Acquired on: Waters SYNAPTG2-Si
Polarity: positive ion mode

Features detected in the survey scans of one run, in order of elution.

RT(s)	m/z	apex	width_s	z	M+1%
411	339.157	3.2e3	4	-	-
411	387.946	2.7e3	5	-	-
411	424.306	2.6e3	3	-	-
411	463.902	1.3e3	4	3	82
411	242.094	1.3e3	8	-	-
411	367.543	1.3e3	4	-	-
411	338.134	1.2e3	5	-	-
412	266.085	1.9e3	4	-	-
412	385.185	1.8e3	4	-	-
413	190.103	8.2e3	4	-	-
413	351.561	3.3e3	4	-	-
413	198.160	2.1e3	5	-	-
413	174.081	1.3e3	13	-	-
414	598.654	4.8e3	4	3	83
414	438.226	3.1e3	4	-	-
414	495.243	1.5e3	8	2	51
415	308.605	7.9e3	5	-	-
415	300.098	2.6e3	4	-	-
415	379.234	2.5e3	4	2	42
415	445.243	2.5e3	4	2	43
415	287.100	2.4e3	10	-	-
415	219.054	2.3e3	7	-	-
415	285.765	1.9e3	4	-	-
415	554.007	1.5e3	4	-	-
415	286.433	1.4e3	4	-	-
415	553.907	1.4e3	7	-	-
415	157.084	1.3e3	25	-	-
415	196.142	1.3e3	5	-	-
416	345.109	3.0e3	4	-	-
416	445.493	2.9e3	4	-	-
416	316.113	1.9e3	7	-	-
416	543.278	1.8e3	4	-	-
417	391.144	1.0e4	4	-	-
417	185.012	5.7e3	5	-	-
417	407.164	3.9e3	6	-	-
417	358.628	3.6e3	5	2	41
417	379.151	3.1e3	4	-	-
417	202.105	2.2e3	10	-	-
417	378.077	1.7e3	19	2	64
417	571.216	1.6e3	9	-	-
418	526.363	8.9e3	9	2	53
418	228.120	7.9e3	5	-	-
418	270.193	7.1e3	6	-	-
418	351.579	6.8e3	11	-	-
418	381.213	2.4e3	6	3	71
418	219.112	2.3e3	4	-	-
418	242.012	1.9e3	5	-	-
418	387.037	1.6e3	17	2	56
420	441.334	1.1e4	5	-	-
420	339.089	7.8e3	7	2	38
420	338.590	3.3e3	8	-	-
420	249.158	2.6e3	5	-	-
420	325.075	1.6e3	8	-	-
420	299.145	1.5e3	6	-	-
421	304.178	5.8e3	5	-	-
421	349.139	4.2e3	5	-	-
421	122.060	3.6e3	5	-	-
421	265.196	2.9e3	6	-	-
421	362.207	1.3e3	8	-	-
422	294.098	1.0e4	5	-	-
422	263.684	6.3e3	9	2	56
422	380.077	5.5e3	4	-	-
422	247.124	3.2e3	5	-	-
422	280.097	2.8e3	43	-	-
422	527.365	2.0e3	10	-	-
422	519.476	1.6e3	5	-	-
422	169.017	1.4e3	10	-	-
423	351.244	1.1e4	9	-	-
423	392.966	6.5e3	4	-	-
423	420.183	5.8e3	8	-	-
423	334.479	4.8e3	8	2	41
423	596.789	4.6e3	8	2	64
423	263.934	4.1e3	6	-	-
423	322.194	3.4e3	5	-	-
423	445.638	3.2e3	8	3	83
423	437.177	1.8e3	7	-	-
423	405.272	1.8e3	13	-	-
423	541.206	1.8e3	9	-	-
423	576.873	1.7e3	8	-	-
423	418.137	1.4e3	7	-	-
424	443.280	8.5e3	4	2	63
424	299.014	6.9e3	4	-	-
424	295.855	5.7e3	4	3	53
424	356.473	5.0e3	5	3	50
424	334.729	4.2e3	8	-	-
424	220.971	4.1e3	4	-	-
424	366.150	3.4e3	5	-	-
424	353.171	3.3e3	5	-	-
424	206.955	2.6e3	4	-	-
424	202.959	2.6e3	4	-	-
424	192.939	2.4e3	4	-	-
424	301.012	2.4e3	4	-	-
424	267.783	1.9e3	5	-	-
424	519.674	1.8e3	6	-	-
424	216.977	1.8e3	7	-	-
424	222.966	1.6e3	5	-	-
424	405.524	1.5e3	8	-	-
424	314.990	1.5e3	4	-	-
424	298.097	1.3e3	10	-	-
424	540.033	1.3e3	10	3	112
